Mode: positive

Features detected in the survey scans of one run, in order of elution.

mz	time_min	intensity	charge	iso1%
443.243	6.61	4.5e3	-	-
502.262	6.62	2.6e4	1	22
665.464	6.62	6.8e3	-	-
482.236	6.62	6.6e3	-	-
565.255	6.62	4.6e3	1	25
483.288	6.62	3.9e3	2	60
506.328	6.63	1.9e4	1	26
298.273	6.63	8.8e3	-	-
440.406	6.63	7.5e3	1	33
530.359	6.63	6.1e3	1	34
270.609	6.63	4.9e3	-	-
414.356	6.63	4.8e3	-	-
273.667	6.63	1.0e4	2	28
320.255	6.63	4.2e3	1	33
780.510	6.64	6.8e3	1	40
239.966	6.64	5.4e3	-	-
293.663	6.64	1.0e4	2	34
570.352	6.64	6.8e3	1	30
490.291	6.65	4.5e3	1	30
253.629	6.65	5.4e3	-	-
490.285	6.65	4.6e3	1	30
450.292	6.66	8.0e3	1	21
368.353	6.66	2.1e4	-	-
406.264	6.66	5.3e3	-	-
736.482	6.67	8.5e3	1	44
255.942	6.67	7.1e3	-	-
274.656	6.68	1.3e4	2	30
184.002	6.68	8.8e3	-	-
391.245	6.68	7.1e3	1	26
692.456	6.69	8.1e3	1	38
280.157	6.69	5.9e3	2	34
528.305	6.69	4.0e3	1	27
150.101	6.70	3.8e3	-	-
350.325	6.70	1.9e4	1	20
349.294	6.70	1.4e4	-	-
360.360	6.70	4.8e3	1	23
345.194	6.70	4.2e3	-	-
272.639	6.70	4.1e3	-	-
371.275	6.71	2.7e4	1	20
151.096	6.71	8.0e3	-	-
343.224	6.71	5.9e3	1	28
251.632	6.72	1.0e4	-	-
228.233	6.72	2.3e4	-	-
474.295	6.72	3.9e3	-	-
648.428	6.73	7.2e3	1	36
678.477	6.73	5.4e3	-	-
245.635	6.73	4.2e3	-	-
229.139	6.74	4.6e3	-	-
261.130	6.74	3.8e3	-	-
634.451	6.75	6.9e3	-	-
590.425	6.77	8.2e3	1	30
604.406	6.77	6.4e3	1	31
494.320	6.77	1.2e4	1	25
151.035	6.77	4.1e3	-	-
229.142	6.78	5.0e3	-	-
546.398	6.78	7.7e3	1	33
125.085	6.78	6.6e3	-	-
337.104	6.79	4.5e3	-	-
536.370	6.79	1.1e4	-	-
261.127	6.79	3.9e3	-	-
490.327	6.80	1.2e4	1	23
394.269	6.80	6.1e3	1	31
239.966	6.80	5.7e3	-	-
560.379	6.80	5.3e3	1	28
502.370	6.81	5.2e3	-	-
502.375	6.81	4.9e3	1	35
463.304	6.82	4.0e3	-	-
419.275	6.83	5.9e3	-	-
507.279	6.83	5.2e3	-	-
375.250	6.84	6.3e3	1	22
360.361	6.84	1.5e4	1	24
516.353	6.84	4.6e3	1	28
313.273	6.85	5.7e3	-	-
474.296	6.85	4.7e3	-	-
383.206	6.85	3.8e3	-	-
428.586	6.86	5.3e3	-	-
722.516	6.86	4.5e3	1	55
324.289	6.86	1.1e4	1	22
346.270	6.86	1.0e4	1	22
450.354	6.86	7.0e3	1	24
370.269	6.87	5.1e3	-	-
290.198	6.87	4.4e3	-	-
209.191	6.87	8.9e3	1	20
395.104	6.87	4.3e3	-	-
306.172	6.88	9.0e3	1	20
265.146	6.88	6.6e3	-	-
191.179	6.88	4.7e3	-	-
285.241	6.88	1.7e4	1	17
504.304	6.88	1.5e4	1	22
520.274	6.88	6.8e3	-	-
387.206	6.88	6.2e3	-	-
477.227	6.88	5.4e3	-	-
261.137	6.88	5.4e3	-	-
330.244	6.88	5.2e3	-	-
324.144	6.89	4.2e3	-	-
413.265	6.90	4.8e3	-	-
546.354	6.90	2.2e4	1	22
104.106	6.91	2.0e4	1	6
281.662	6.91	1.9e4	2	27
399.769	6.91	5.8e3	1	17
255.945	6.91	5.4e3	-	-
608.323	6.91	5.0e3	1	38
312.361	6.94	5.4e3	-	-
133.063	6.94	4.6e3	-	-
450.290	6.94	4.8e3	-	-
400.376	6.95	5.1e3	-	-
478.328	6.96	6.9e3	1	27
225.911	6.96	9.9e3	-	-
337.105	6.96	4.4e3	-	-
309.203	6.97	8.5e3	1	14
413.271	6.97	5.0e3	1	25
229.139	6.97	4.9e3	-	-
297.239	6.97	4.1e3	-	-
134.117	6.98	5.2e3	-	-
437.195	6.98	4.0e3	-	-
574.385	6.98	4.0e3	-	-
709.495	6.98	3.9e3	-	-
413.267	6.99	5.6e3	-	-
508.341	6.99	6.3e3	-	-
480.404	6.99	4.8e3	-	-
644.496	6.99	3.9e3	-	-
171.105	7.00	2.0e4	2	20
322.226	7.00	1.2e4	2	38
180.109	7.00	9.7e3	-	-
404.195	7.00	8.8e3	-	-
325.238	7.00	8.2e3	-	-
371.228	7.00	7.5e3	1	36
211.205	7.00	6.4e3	-	-
308.191	7.00	5.3e3	-	-
471.157	7.00	5.3e3	-	-
455.184	7.00	4.2e3	-	-
286.245	7.00	1.9e4	-	-
191.618	7.00	1.8e4	2	24
368.261	7.00	1.0e4	-	-
425.426	7.00	8.6e3	-	-
441.189	7.00	7.8e3	1	33
448.290	7.02	1.6e4	-	-
550.386	7.02	1.1e4	1	29
403.232	7.02	6.8e3	-	-
822.516	7.02	5.5e3	-	-
329.160	7.02	5.0e3	-	-
403.769	7.02	4.9e3	-	-
412.777	7.02	4.8e3	-	-
725.553	7.02	1.6e4	1	38
399.218	7.02	1.2e4	-	-
780.547	7.02	1.1e4	-	-
806.560	7.02	7.9e3	-	-
572.369	7.02	7.6e3	1	28
804.550	7.02	7.4e3	-	-
588.257	7.02	5.9e3	-	-
832.579	7.02	5.0e3	-	-
512.281	7.02	4.7e3	2	80
600.468	7.02	3.9e3	-	-
778.538	7.02	3.8e3	-	-
461.264	7.03	2.0e4	1	22
538.243	7.03	2.0e4	1	27
269.643	7.03	2.0e4	2	24
566.274	7.03	1.6e4	1	29
808.578	7.03	1.6e4	1	40
518.254	7.03	1.1e4	1	23
261.650	7.03	8.3e3	-	-
583.267	7.03	5.6e3	-	-
529.254	7.03	5.4e3	2	40
302.616	7.03	4.6e3	-	-
310.309	7.03	1.8e4	-	-
963.634	7.03	9.6e3	1	48
504.536	7.03	8.8e3	-	-
421.270	7.03	7.2e3	1	24
500.245	7.03	7.1e3	-	-
483.945	7.03	6.9e3	-	-
520.773	7.03	5.4e3	-	-
290.144	7.03	5.3e3	-	-
464.536	7.03	4.9e3	-	-
493.808	7.03	4.9e3	-	-
985.608	7.03	4.5e3	1	62
237.219	7.04	8.1e3	-	-
424.773	7.04	7.7e3	-	-
432.787	7.04	6.8e3	2	53
413.218	7.04	5.7e3	-	-
271.980	7.04	4.0e3	-	-
279.612	7.04	3.9e3	-	-
311.258	7.04	1.4e4	1	20
237.222	7.04	8.3e3	-	-
329.269	7.04	7.5e3	1	24
556.443	7.04	3.8e3	-	-
530.378	7.05	8.1e3	-	-
514.334	7.05	8.0e3	2	62
445.793	7.05	8.0e3	2	49
541.294	7.05	6.7e3	2	48
290.137	7.05	5.3e3	-	-
370.367	7.05	4.6e3	-	-
506.359	7.05	2.7e4	1	25
631.328	7.05	2.0e4	1	26
646.278	7.05	1.3e4	1	50
546.774	7.05	1.2e4	-	-
294.187	7.05	7.3e3	1	32
531.307	7.05	6.0e3	2	51
283.179	7.05	5.0e3	-	-
535.358	7.05	4.9e3	2	94
526.023	7.06	1.6e4	-	-
